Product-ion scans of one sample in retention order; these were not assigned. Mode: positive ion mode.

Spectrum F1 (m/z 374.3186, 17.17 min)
strong (>30%): 356.2870 355.2608 357.2828
medium (5-30%): 339.2657 321.2521 107.0822 119.0875 372.2480 133.0970 319.2432 105.0712 358.2791 337.2535 277.2110

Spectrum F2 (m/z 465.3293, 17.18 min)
strong (>30%): 412.2839 430.2944 413.2799
medium (5-30%): 431.2820 337.2505 414.2759 105.0682 339.1958 397.3115 354.2749 463.2570 449.3077 432.2851 415.2896

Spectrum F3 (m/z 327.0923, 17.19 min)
strong (>30%): 312.0620 275.1996
medium (5-30%): 313.0631 105.0685 273.1815 293.2095 269.0403 325.2635 131.0537 283.0573 282.0484 284.0754 292.1892 281.0411

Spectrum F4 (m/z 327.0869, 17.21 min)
strong (>30%): 327.0844
medium (5-30%): 312.0613 275.2000
weak (<5%): 293.2076 313.0632 283.0579 105.0722 291.2003 91.0481 284.0744 325.2680 273.1897 121.0922 269.0599

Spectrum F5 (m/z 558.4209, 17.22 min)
strong (>30%): 556.3043 541.4092 331.1845 542.3818 291.2273 117.0876 383.2405 349.2591 540.2834 542.2322
medium (5-30%): 461.2330 309.2250 384.2055 413.2666

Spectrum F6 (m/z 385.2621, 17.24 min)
strong (>30%): 385.2632 330.1621
medium (5-30%): 355.2140 369.2357 328.2064 329.1972 314.1357 370.2327 339.1828 354.1990 313.1703 383.2277 331.1575 368.2133

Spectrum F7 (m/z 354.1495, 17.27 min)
strong (>30%): 308.1405 336.1981 309.1286
medium (5-30%): 337.1684 352.2205 105.0707 255.0819 95.0792 155.0739 256.0788 317.1889 335.1973 143.0671 319.2166

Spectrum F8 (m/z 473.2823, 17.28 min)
strong (>30%): 454.2944 382.3116 455.2795 471.2658 471.2272 278.1595 400.3217 381.3098 399.3278
medium (5-30%): 397.2749 109.1305 413.1971 306.1401 357.1997

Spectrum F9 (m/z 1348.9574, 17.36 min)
strong (>30%): 414.3006 899.6349 450.3214 432.3104 900.6382
medium (5-30%): 415.3026 451.3252 901.6394 433.3136 902.6503

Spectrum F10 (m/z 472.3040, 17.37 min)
strong (>30%): 472.3025
medium (5-30%): 381.3110 382.3162 399.3276 417.3305 363.3006 470.2781
weak (<5%): 400.3270 112.0750 280.1354 418.3418 364.3116 454.2843 105.0686

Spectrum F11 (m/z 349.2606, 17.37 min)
strong (>30%): 295.2150 277.2240 105.0667 332.2101 329.2306 335.6913 136.0840 93.0659 305.1082 333.2048 117.0564 97.0617 116.0360 272.0997

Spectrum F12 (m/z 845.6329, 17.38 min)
strong (>30%): 450.3196 414.3001 451.3245 415.3037
medium (5-30%): 325.2494 396.3117 381.3121 343.2625 831.6271 432.3083 416.3044 470.3791 340.2755 472.3136

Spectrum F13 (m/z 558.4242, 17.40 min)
strong (>30%): 541.3923 117.0896 291.2171
medium (5-30%): 542.3837 367.2743 175.1304 349.2517 115.0765 105.0680 309.2153 556.3129 523.3338 543.3558 505.3759

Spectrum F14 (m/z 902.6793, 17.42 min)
strong (>30%): 450.3228 451.3251 452.3166 415.3022 414.2930 381.3283 472.3091 432.3225 416.3011
medium (5-30%): 455.2394 340.2625 433.3057 454.3427 343.2648

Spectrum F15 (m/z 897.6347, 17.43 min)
strong (>30%): 450.3193 414.3003 451.3274
medium (5-30%): 415.3000 432.3131 339.2696 452.3246 433.3221 321.2607 448.3033
weak (<5%): 340.2627

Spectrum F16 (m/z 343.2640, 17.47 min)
strong (>30%): 326.2549 289.1295 105.0631 325.2299 307.1832 128.0616 291.2010 309.1926 328.2060 271.2171 307.2458 293.2139 341.1494 275.2227

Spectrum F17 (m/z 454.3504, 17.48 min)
strong (>30%): 416.3033 383.2894 325.2530 381.3057 401.2929 382.3160 452.2834
medium (5-30%): 363.3060 417.3121 436.3195 367.1453 435.3215 307.2361 107.0879

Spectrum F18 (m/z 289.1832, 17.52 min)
strong (>30%): 289.1800 271.1759 103.0518 95.0434
medium (5-30%): 105.0675 93.0679 130.0596 117.0633 143.0747 270.1021 181.0741 126.1392 253.0859 123.1097

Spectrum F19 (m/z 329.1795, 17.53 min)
strong (>30%): 293.2069 275.1980 277.2222 294.2184
medium (5-30%): 276.2062 105.0704 109.1000 95.0755 295.2164 327.2872 107.0922 301.1679 278.2263 108.0843

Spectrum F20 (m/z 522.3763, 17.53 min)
strong (>30%): 468.3463 469.3539
medium (5-30%): 337.2441 486.3414 369.3112 520.1850 355.2667 504.3458 319.2409 270.0714 132.0984 503.3316 371.2485 271.0984

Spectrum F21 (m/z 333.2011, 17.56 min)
strong (>30%): 333.2011 279.2288
medium (5-30%): 95.0771 278.2144 331.2077 316.1942 118.0695 277.2086 295.2025 280.2379 107.0867 317.2131 298.2255 117.0675

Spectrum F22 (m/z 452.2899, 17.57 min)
strong (>30%): 353.2451 399.2508 414.2993 417.2596 371.2566
medium (5-30%): 418.2632 400.2559 415.3058 335.2387 354.2535 452.2918 339.2653 381.2501 105.0702

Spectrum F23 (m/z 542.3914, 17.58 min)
strong (>30%): 474.2904 492.3092 469.3411 468.3482 355.2613 540.2881 356.2526 486.3481 105.0725
medium (5-30%): 475.3010 157.1344 354.1931 398.3301 305.1162

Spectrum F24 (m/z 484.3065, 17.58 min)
strong (>30%): 484.2993 96.0408
medium (5-30%): 425.2286 482.2525 368.1779 466.2690 449.3249 465.2479 431.3237
weak (<5%): 413.3023 377.2585 97.0522 105.0611 429.2618

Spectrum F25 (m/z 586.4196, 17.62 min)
strong (>30%): 586.4182
medium (5-30%): 358.1126 584.3192 570.3787 355.2206 583.3548 341.1605 569.3783 337.2263 309.1938 174.1304 414.3037 379.2422 157.1227

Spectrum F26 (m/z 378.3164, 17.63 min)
strong (>30%): 378.3139
medium (5-30%): 98.0937
weak (<5%): 321.1602 295.2328 376.3311 131.0758 342.2534 106.0704 358.2923 376.2985 263.1083 304.1561 107.0807 270.0881

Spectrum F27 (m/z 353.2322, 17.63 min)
strong (>30%): 353.2297
medium (5-30%): 351.2160 100.0701 109.1036 339.2508 105.0598 335.1492 295.2269 119.0791 322.1377 335.2599 318.2427 301.1695 106.0653

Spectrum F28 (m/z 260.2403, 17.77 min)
strong (>30%): 260.2369
medium (5-30%): 133.0885 132.0830 146.0954
weak (<5%): 103.0512 134.0948 117.0534 91.0517 106.0660 126.0352 118.0702 127.0471 120.0861 131.0697

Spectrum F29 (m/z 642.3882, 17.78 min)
strong (>30%): 333.2011 642.3807 335.2160
medium (5-30%): 334.2033 331.1883 136.0654 640.3084 489.3192 277.2136 461.1789 309.1921 329.1757 295.2202 499.3104

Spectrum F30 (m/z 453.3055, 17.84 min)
strong (>30%): 407.3222 105.0666 109.0468 415.3097 158.0591 303.1596 451.2619 434.2503 119.0907 436.2098
medium (5-30%): 400.2899 352.1737 409.1693 133.1092

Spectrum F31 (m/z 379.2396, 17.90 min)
strong (>30%): 118.0639 132.0798 174.1285
medium (5-30%): 145.0860 117.0522 144.0817 106.0645 98.0908 158.1006 130.0631 131.0729 133.0827 159.1061 146.0929

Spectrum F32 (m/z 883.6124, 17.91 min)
strong (>30%): 454.2997 453.2970 455.2988
medium (5-30%): 456.3200
weak (<5%): 439.2631 411.2838

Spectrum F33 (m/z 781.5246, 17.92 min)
strong (>30%): 351.2125 453.2992
medium (5-30%): 352.2163 353.2191 454.3007

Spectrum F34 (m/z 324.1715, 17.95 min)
strong (>30%): 324.1704
medium (5-30%): 107.0489 108.0554 151.0760 121.0618 91.0504
weak (<5%): 105.0674 117.0609 322.2392 95.0451 109.0560 115.0605 265.1276 135.0500

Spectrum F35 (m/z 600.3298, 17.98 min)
strong (>30%): 347.2462 598.3884 311.2228 317.1923 584.2997 348.2398 357.2159 597.4072 335.2126 373.2211 537.3297
medium (5-30%): 132.0789 401.3322 417.2163

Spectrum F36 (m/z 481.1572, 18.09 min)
strong (>30%): 481.1583 310.1525
medium (5-30%): 302.1866 311.1548 103.0578 309.1456 308.1385 399.1804 137.0575 131.0494 463.1500 108.0451 105.0694 479.1589

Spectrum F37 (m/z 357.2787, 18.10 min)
strong (>30%): 357.2779
medium (5-30%): 107.0820 321.2472 261.1816 339.2678 105.0718 355.2189 119.0843 121.0966
weak (<5%): 95.0842 91.0493 275.1942 303.1499 133.0996

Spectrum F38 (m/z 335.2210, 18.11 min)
strong (>30%): 335.2217
medium (5-30%): 333.2118 319.2230
weak (<5%): 318.2148 289.1181 317.2047 133.0843 109.0952 130.0617 257.1139 95.0086 103.0558 132.0786 107.0819

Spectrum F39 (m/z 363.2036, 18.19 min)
strong (>30%): 363.2073 305.1693
medium (5-30%): 306.1661 361.1884 99.0178 346.1874 302.1255 107.0452 327.0954 132.0742
weak (<5%): 345.1270 293.2083 95.0823 303.1596

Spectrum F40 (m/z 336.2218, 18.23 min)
strong (>30%): 336.2217
medium (5-30%): 299.2344 306.1561 123.0490 334.2359 118.0679 317.2169 300.2379 119.0478 107.0767 282.2245 321.1886 120.1145 318.1614

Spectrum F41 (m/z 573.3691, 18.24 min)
strong (>30%): 573.3636
medium (5-30%): 554.3244 373.2771 355.2525 105.0658
weak (<5%): 181.0798 481.3094 571.3561 439.2077 400.2953 332.1827 391.3200 526.2538 539.3146

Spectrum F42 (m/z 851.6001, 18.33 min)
strong (>30%): 408.3105 409.3122 464.3317 355.2625
medium (5-30%): 373.2773 391.2847 374.2778 356.2625 428.3124 392.2824 410.3087 413.2654 338.2484 337.2536

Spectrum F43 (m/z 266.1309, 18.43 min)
strong (>30%): 105.0670 264.1723 120.0571 178.0728 147.0872 121.0313 118.0734 109.0756 149.1364 91.0471 115.0615
medium (5-30%): 266.1300 140.0401 263.7033

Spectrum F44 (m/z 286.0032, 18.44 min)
strong (>30%): 285.9991 108.0007 269.1634 135.0143
medium (5-30%): 113.0575 106.0823 267.9800 272.1295 105.0824 94.0627 268.1393 168.0398 92.0542 243.1203

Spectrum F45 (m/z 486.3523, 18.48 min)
strong (>30%): 357.1959 358.1989
medium (5-30%): 273.1355 101.0539 314.1710 313.1789 346.1608 301.1190 484.2826 275.1424 484.1391 286.1482 283.1287 299.1808

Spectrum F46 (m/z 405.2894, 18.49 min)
strong (>30%): 347.2481 389.2615 110.0607 373.2802 355.2672 105.0665 353.2522
medium (5-30%): 387.2234 272.1893 351.2496 275.1621 319.1933 348.2570 388.2636

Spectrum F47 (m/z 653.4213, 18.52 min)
strong (>30%): 335.2193 341.1855 333.2033
medium (5-30%): 336.2221 342.1901 319.2002 155.1513 334.2115 343.1834 382.2189
weak (<5%): 351.2110 320.2075 337.2288

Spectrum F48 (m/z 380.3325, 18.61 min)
strong (>30%): 380.3308
medium (5-30%): 98.0930
weak (<5%): 378.3102 364.2980 99.0955 109.0979 126.1268 365.3032

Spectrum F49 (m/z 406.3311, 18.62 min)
strong (>30%): 355.2617 373.2747 309.2553 370.3077
medium (5-30%): 391.2817 337.2514 371.3093 105.0672 356.2647 374.2756 107.0875
weak (<5%): 389.2481 319.2345 110.0631

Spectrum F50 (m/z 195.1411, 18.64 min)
strong (>30%): 98.0599 107.0510 130.0650 110.0317
medium (5-30%): 99.0538 154.0642 117.0570 94.0619

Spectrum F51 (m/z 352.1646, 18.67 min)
strong (>30%): 352.1656 310.1541
medium (5-30%): 105.0713 350.2775 137.0560
weak (<5%): 311.1636 122.0356 133.0682 107.0848 335.2242 91.0520 103.0620

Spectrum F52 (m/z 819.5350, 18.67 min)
strong (>30%): 429.2464 430.2543
medium (5-30%): 431.2393 413.2644 432.2543

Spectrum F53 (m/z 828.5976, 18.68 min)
strong (>30%): 391.2822 355.2619 392.2812 438.3216 440.2560 405.2590 373.2720 403.2679 421.3011
medium (5-30%): 422.2896 310.2599 408.3038 413.2617 441.2485

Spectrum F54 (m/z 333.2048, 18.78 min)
strong (>30%): 333.2026 279.2307
medium (5-30%): 331.2019 317.1694 280.2385 91.0499 107.0843 105.0706 95.0804
weak (<5%): 301.1629 276.1071 316.1935 125.0915 119.0869

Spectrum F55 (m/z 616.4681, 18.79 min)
strong (>30%): 305.2238 599.4308 287.2171 349.2551 600.4336 117.0901
medium (5-30%): 291.2087 614.3716 371.3194 337.2393 292.2224 407.2891 331.1797 333.2032

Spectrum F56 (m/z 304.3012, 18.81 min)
strong (>30%): 304.2990
medium (5-30%): 91.0500 287.2118
weak (<5%): 288.2120 92.0571

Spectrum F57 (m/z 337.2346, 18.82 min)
strong (>30%): 337.2351 335.2222 331.2155
medium (5-30%): 118.0651 117.0590 317.1730 301.1777 286.1441 119.0713 320.1909 319.1756 307.1285 318.1696 332.2203

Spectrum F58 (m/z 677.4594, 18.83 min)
strong (>30%): 347.2470 504.3308 348.2496
medium (5-30%): 493.2637 365.2197 367.1992 333.2070 349.1902 371.2348 335.2406 351.1996 337.2416 353.2607 368.2112

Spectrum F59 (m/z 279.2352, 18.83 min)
strong (>30%): 105.0333 143.0729 121.0381 277.1950 271.2052 107.0463 263.1489 244.1241 93.0820 184.0994 103.0674 109.0916 119.0775 155.0732

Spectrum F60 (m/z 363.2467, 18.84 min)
strong (>30%): 345.2053 347.2131 132.0821 304.1572 361.2319 335.2079 354.1949 118.0594 346.2098 305.1353 330.1138 329.1713 361.1073 293.1981

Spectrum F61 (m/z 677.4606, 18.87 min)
strong (>30%): 347.2457 504.3398
medium (5-30%): 365.2206 348.2464 349.1952 675.3906 505.3412 353.2668 363.2027 367.2281 362.2519 335.2165 337.2198 293.2127

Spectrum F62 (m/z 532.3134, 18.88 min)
strong (>30%): 532.3088
medium (5-30%): 126.0346 515.3081 514.3015 530.3057 109.0250 479.2819 497.2961 461.2453 353.2487 383.3300 371.2439 529.3147 504.2584

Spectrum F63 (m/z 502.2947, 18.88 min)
strong (>30%): 370.2631
medium (5-30%): 500.3015 371.2599 352.2426 268.1010 467.2161 335.2070 136.0606 91.0502 353.2159 484.2771 116.0470 429.2463 110.0741

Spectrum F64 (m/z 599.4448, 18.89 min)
strong (>30%): 597.3635 596.3358 333.1925 335.2229 298.0629 582.3402 516.3049
medium (5-30%): 543.2151 331.2070 441.2573 555.3579 334.0950 545.2718 314.1457

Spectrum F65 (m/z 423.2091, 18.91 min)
strong (>30%): 280.1423
medium (5-30%): 308.1380 281.1431 132.0744 271.0461 421.2753 353.2492 355.2798 118.0606 373.2657
weak (<5%): 341.2538

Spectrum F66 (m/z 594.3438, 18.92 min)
strong (>30%): 592.3676 591.3516 308.1621 464.2639 309.2072 438.2460 413.2071 482.2766 465.2545 575.3210 370.2071 574.3290 348.2252 384.2199

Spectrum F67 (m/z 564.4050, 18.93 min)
strong (>30%): 355.2592 345.2355 319.1771 562.3396 333.1965 547.3107 335.2088 328.1377 411.2115 322.1628 271.1220 349.1947 373.1534 301.2045

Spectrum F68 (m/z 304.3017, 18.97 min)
strong (>30%): 304.2999
medium (5-30%): 91.0498
weak (<5%): 92.0534

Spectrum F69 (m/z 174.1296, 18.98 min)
strong (>30%): 130.0591 106.0644 132.0734 117.0604 133.0770 115.0745 105.0568
medium (5-30%): 103.0616 141.0641 90.0456 113.0523 118.0678 145.0864 102.0279

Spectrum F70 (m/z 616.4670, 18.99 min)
strong (>30%): 616.4589 599.4319 291.2149 600.4308 117.0868
medium (5-30%): 367.2587 407.2950 333.2053 307.1868 349.2523 614.3260 292.2200 309.2320 365.2219

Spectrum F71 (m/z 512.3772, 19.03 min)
strong (>30%): 495.3607 510.3317 457.2696 319.1701 363.1572 281.1998 376.2100 329.1969 455.2151 477.3244 461.2679 416.2100 277.2120 332.1624

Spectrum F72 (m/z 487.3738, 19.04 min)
strong (>30%): 487.3731
medium (5-30%): 136.0598 352.3289
weak (<5%): 119.0346 468.2815 335.2981 311.1785 470.3474 351.2078 354.1385 389.1945 434.2538 353.3108 97.0637

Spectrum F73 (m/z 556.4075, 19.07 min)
strong (>30%): 556.4000 529.3045 543.3336
medium (5-30%): 528.3102 423.3222 554.2802 544.3214 502.2852 357.2107 513.2784 537.1559 99.0473 270.2337 521.3799

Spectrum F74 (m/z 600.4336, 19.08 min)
strong (>30%): 357.1996 598.3557 265.1742 582.3271 469.3155 337.1333 427.1418 581.2667 368.3243 133.0859 288.1122 117.0867 443.2953 507.2261

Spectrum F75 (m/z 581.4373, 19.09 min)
strong (>30%): 581.4318
weak (<5%): 579.3813 499.3494 101.0153 469.3269 371.0787 381.3312 500.3421 335.2194 157.0826 357.2280 529.3180 109.0981 103.0075

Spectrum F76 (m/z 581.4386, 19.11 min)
strong (>30%): 581.4337
weak (<5%): 499.3549 579.3434 500.3506 101.0132 335.2099 381.3289 333.2081 306.1734 396.3210 497.3298 371.0815 123.0817 469.3392

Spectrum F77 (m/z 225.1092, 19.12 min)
strong (>30%): 115.0526
medium (5-30%): 116.0538 207.0893 169.0811 140.0403 206.0922 122.0966 167.0633
weak (<5%): 168.0650 100.0989 141.0515 114.0746 180.0801

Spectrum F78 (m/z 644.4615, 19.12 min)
strong (>30%): 333.2033
medium (5-30%): 335.2164 334.2059 644.4534 336.2218

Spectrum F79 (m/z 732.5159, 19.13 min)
strong (>30%): 293.2076
medium (5-30%): 371.2887 424.3414 353.2871 327.2007 294.2107 425.2346 730.4902 335.2423 295.2278 333.2115 389.2677 421.2303 309.1905

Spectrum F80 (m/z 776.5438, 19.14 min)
strong (>30%): 776.5387 467.1960
medium (5-30%): 333.1978 468.1863 464.3440 469.1937 465.2287 761.4655 442.2855 411.2795 429.2990 356.1037 407.2672 466.2086

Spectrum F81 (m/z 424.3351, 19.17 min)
strong (>30%): 353.2819 371.2922 343.2375 354.2891 335.2654
medium (5-30%): 349.1552 407.2975 355.2645 367.1713 372.2917 289.1309 291.1104 389.2934 422.2611

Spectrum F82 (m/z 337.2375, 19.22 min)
strong (>30%): 337.2342
medium (5-30%): 335.2159 331.2095 105.0661 281.2289 301.1805
weak (<5%): 106.0597 280.1801 109.0984 303.2316 158.0911 117.0552 308.2408 315.2053

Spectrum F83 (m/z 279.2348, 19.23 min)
strong (>30%): 95.0822 277.1137 107.0514 174.1238 277.0182 105.0734 185.1236 121.0931 260.0914 259.0767 261.1058 263.1980 131.0807
medium (5-30%): 268.1310

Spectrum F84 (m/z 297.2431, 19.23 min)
strong (>30%): 268.1021 269.1044
medium (5-30%): 95.0805 109.0963 270.1162 261.2083 105.0742 267.0996 279.2100 263.1728 281.2155 130.0608 293.0956 253.1871

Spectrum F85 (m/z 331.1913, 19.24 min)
strong (>30%): 331.1865 279.2307
medium (5-30%): 329.1029 95.0799 107.0796 280.2382 109.0965 295.2154 261.2188 277.2223 97.0074 91.0516 301.1630 294.2176

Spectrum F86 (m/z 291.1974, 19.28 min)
strong (>30%): 275.1934 273.1714
medium (5-30%): 105.0655 115.0496 274.2202 265.1761 158.0909 106.0652 119.0726 286.1348 111.1024 285.2129 91.0619 107.0804

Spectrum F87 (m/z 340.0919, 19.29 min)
strong (>30%): 340.0878
medium (5-30%): 331.2138 338.2810 313.0722 338.0764 257.0915
weak (<5%): 91.0479 106.0615 322.1888 285.1808 276.1296 306.0965 128.0455 286.1718

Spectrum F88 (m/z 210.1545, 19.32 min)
strong (>30%): 115.0535 98.0525
medium (5-30%): 100.1078 169.0908 106.0638 167.0589 108.0913 114.0855 95.0834 138.1337 93.0452 104.0218 117.0561 128.0712

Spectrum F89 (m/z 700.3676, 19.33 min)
strong (>30%): 509.4532 537.3082 510.4557 538.3041
medium (5-30%): 337.2429 698.4500 297.1488 385.2234 333.2121 391.2379 697.3986 476.2599 455.2139 369.1397

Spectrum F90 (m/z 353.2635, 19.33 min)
strong (>30%): 351.2134 283.2289 105.0703 132.0861 301.2407 337.1728 281.2306 290.2147 305.1593 133.0958 335.2406 321.1691 109.0924
medium (5-30%): 91.0584

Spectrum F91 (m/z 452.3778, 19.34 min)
strong (>30%): 450.2871 399.3242 363.3032 406.2252
medium (5-30%): 417.3400 381.3149 400.3294 105.0679 433.2936 383.2853 377.1813 364.3008 407.2301 382.3069

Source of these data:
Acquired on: micrOTOF-Q II
Preparation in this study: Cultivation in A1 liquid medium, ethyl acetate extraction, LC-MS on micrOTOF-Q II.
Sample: extract: ethyl acetate; method: micrOTOF-Q II; material: bacterial culture extract; medium: A1 liquid medium; run type: medium control
Dataset: Marine Bacteria from Sao / Brazil
Repository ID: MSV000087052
